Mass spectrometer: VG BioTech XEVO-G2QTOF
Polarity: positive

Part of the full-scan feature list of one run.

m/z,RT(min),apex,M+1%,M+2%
512.819,13.04,3.6e2,-,-
287.889,13.05,6.4e2,16,-
172.957,13.05,3.4e2,-,-
276.892,13.05,3.7e2,-,-
152.997,13.05,3.4e2,-,-
139.986,13.05,4.2e2,-,-
241.879,13.05,4.6e2,-,-
200.994,13.05,3.8e2,-,-
408.783,13.06,3.8e2,-,-
126.970,13.06,3.3e2,-,-
154.968,13.06,4.2e2,-,-
187.957,13.06,3.8e2,-,-
276.898,13.06,5.5e2,-,-
139.990,13.06,4.1e2,-,-
142.958,13.06,3.9e2,-,-
241.886,13.07,5.4e2,-,-
159.960,13.07,7.4e2,-,-
303.889,13.07,5.2e2,-,-
195.991,13.07,3.8e2,-,-
126.973,13.07,4.9e2,-,-
275.892,13.07,4.2e2,-,-
180.989,13.07,6.7e2,-,-
453.776,13.07,4.8e2,-,-
200.993,13.07,3.9e2,-,-
512.826,13.07,3.4e2,-,-
303.883,13.08,5.7e2,-,-
97.969,13.08,8.9e2,-,-
287.887,13.08,5.6e2,-,-
114.968,13.08,3.8e2,-,-
142.964,13.08,3.5e2,-,-
182.961,13.08,5.1e2,-,-
303.889,13.08,4.8e2,-,-
195.994,13.08,3.8e2,-,-
159.968,13.09,9.9e2,8,-
183.988,13.09,7.5e2,-,-
241.884,13.09,4.8e2,-,-
167.980,13.09,3.6e2,19,-
156.964,13.10,5.9e2,-,-
139.987,13.10,5.0e2,-,-
172.956,13.10,3.8e2,-,-
184.962,13.10,3.7e2,-,-
258.890,13.11,8.8e2,-,-
183.985,13.11,5.4e2,-,-
246.861,13.11,3.7e2,-,-
287.890,13.11,5.9e2,-,-
145.930,13.11,7.5e2,-,-
126.971,13.12,4.5e2,-,-
137.987,13.12,3.6e2,-,-
112.018,13.12,4.1e2,-,-
195.996,13.12,3.7e2,-,-
172.958,13.13,4.5e2,-,-
287.893,13.13,3.5e2,-,-
304.888,13.13,4.7e2,-,-
111.970,13.13,3.9e2,-,-
241.885,13.13,4.3e2,-,-
156.966,13.13,7.9e2,-,-
117.936,13.13,4.2e2,-,-
129.953,13.13,3.4e2,-,-
112.019,13.14,4.0e2,-,-
453.795,13.14,5.6e2,12,-
453.788,13.14,6.1e2,-,-
126.973,13.14,3.4e2,-,-
184.982,13.15,3.8e2,-,-
275.889,13.15,4.0e2,-,-
131.969,13.15,3.5e2,-,-
199.986,13.15,6.7e2,-,-
139.961,13.15,5.1e2,-,-
180.990,13.16,4.7e2,-,-
187.959,13.17,4.4e2,-,-
241.882,13.17,4.0e2,-,-
163.940,13.17,3.4e2,-,-
139.964,13.17,5.5e2,-,-
159.964,13.18,7.2e2,-,-
195.994,13.18,3.8e2,-,-
408.786,13.18,5.0e2,-,-
117.935,13.19,4.6e2,-,-
186.984,13.19,4.3e2,-,-
159.969,13.19,5.9e2,-,-
182.967,13.19,3.7e2,-,-
159.965,13.20,9.0e2,-,-
184.984,13.20,6.6e2,-,-
142.964,13.20,6.3e2,-,-
186.980,13.21,3.5e2,-,-
182.961,13.21,5.4e2,-,-
114.972,13.21,3.5e2,-,-
154.966,13.22,4.4e2,-,-
126.972,13.22,4.5e2,-,-
276.897,13.22,5.5e2,-,-
453.779,13.22,3.7e2,-,-
287.887,13.23,4.2e2,-,-
163.941,13.23,4.3e2,-,-
199.986,13.23,7.0e2,-,-
142.966,13.23,4.5e2,-,-
304.887,13.23,3.6e2,-,-
453.784,13.23,6.3e2,-,-
143.959,13.24,3.8e2,-,-
142.961,13.24,6.3e2,-,-
183.987,13.25,6.1e2,-,-
187.958,13.25,3.8e2,-,-
159.970,13.25,5.4e2,-,-
139.962,13.25,4.7e2,-,-
287.890,13.26,4.0e2,-,-
199.988,13.26,7.5e2,-,-
154.968,13.26,3.7e2,-,-
184.985,13.27,6.6e2,-,-
184.987,13.28,5.6e2,-,-
258.890,13.29,6.6e2,-,-
135.946,13.29,4.7e2,-,-
159.958,13.29,4.2e2,-,-
145.927,13.29,4.3e2,-,-
182.961,13.30,3.5e2,-,-
156.970,13.30,4.0e2,-,-
184.960,13.30,3.8e2,-,-
258.886,13.31,8.8e2,13,-
143.960,13.31,5.1e2,-,-
117.936,13.31,5.0e2,-,-
180.991,13.31,3.4e2,-,-
276.896,13.31,3.9e2,-,-
184.984,13.31,6.9e2,-,-
453.781,13.31,4.0e2,-,-
187.956,13.31,3.6e2,-,-
258.884,13.32,6.4e2,-,-
453.790,13.32,3.8e2,-,-
154.969,13.33,3.8e2,-,-
156.966,13.33,5.8e2,-,-
199.987,13.33,6.6e2,-,-
258.887,13.33,6.5e2,-,-
163.940,13.34,5.1e2,15,-
159.967,13.34,8.2e2,-,-
276.898,13.34,4.1e2,-,-
143.963,13.36,4.2e2,-,-
139.966,13.37,3.6e2,-,-
258.886,13.37,6.6e2,-,-
117.936,13.38,5.0e2,-,-
110.020,13.38,4.6e2,-,-
182.961,13.38,4.0e2,-,-
159.963,13.38,6.6e2,-,-
241.883,13.38,3.3e2,-,-
145.934,13.39,4.6e2,-,-
199.988,13.39,4.9e2,-,-
159.971,13.39,4.5e2,-,-
142.961,13.40,6.2e2,-,-
143.961,13.41,3.7e2,-,-
182.964,13.42,3.4e2,-,-
140.998,13.42,3.7e2,-,-
110.019,13.43,3.4e2,-,-
199.989,13.44,4.9e2,-,-
143.958,13.45,5.1e2,-,-
183.987,13.45,3.4e2,-,-
159.967,13.45,8.3e2,-,-
258.886,13.45,5.1e2,-,-
139.963,13.46,6.3e2,-,-
142.957,13.46,4.1e2,-,-
145.930,13.46,5.5e2,-,-
117.935,13.47,5.5e2,-,-
184.987,13.52,5.8e2,-,-
142.962,13.52,5.2e2,-,-
143.961,13.52,5.8e2,-,-
258.886,13.53,4.7e2,-,-
171.995,13.53,3.8e2,-,-
169.977,13.54,6.3e2,12,-
97.969,13.54,5.5e2,-,-
171.994,13.56,4.1e2,-,-
184.983,13.56,4.0e2,-,-
118.944,13.56,7.0e2,-,-
258.888,13.56,4.0e2,-,-
97.970,13.57,7.3e2,-,-
96.962,13.57,4.1e2,-,-
156.967,13.58,3.8e2,-,-
154.994,13.58,6.7e2,-,-
117.936,13.59,6.4e2,-,-
169.978,13.60,4.2e2,-,-
136.955,13.61,3.4e2,-,-
142.964,13.61,4.3e2,-,-
159.973,13.62,5.7e2,-,-
143.960,13.62,7.5e2,-,-
169.979,13.62,3.4e2,-,-
184.986,13.63,6.0e2,-,-
159.973,13.63,6.1e2,-,-
154.988,13.64,3.8e2,-,-
159.970,13.64,7.6e2,-,-
258.890,13.64,3.4e2,-,-
142.961,13.64,4.6e2,-,-
146.938,13.65,3.9e2,-,-
136.953,13.65,3.5e2,-,-
139.964,13.66,4.1e2,-,-
169.978,13.66,4.4e2,-,-
142.964,13.67,3.7e2,-,-
159.968,13.68,8.1e2,-,-
258.887,13.68,3.4e2,-,-
154.988,13.69,4.7e2,6,-
142.960,13.69,4.4e2,-,-
118.943,13.71,9.4e2,-,-
143.956,13.71,3.5e2,-,-
97.970,13.71,5.7e2,-,-
139.965,13.72,4.2e2,-,-
154.991,13.73,3.8e2,-,-
184.985,13.74,6.6e2,-,-
258.887,13.74,3.4e2,-,-
145.932,13.74,4.1e2,-,-
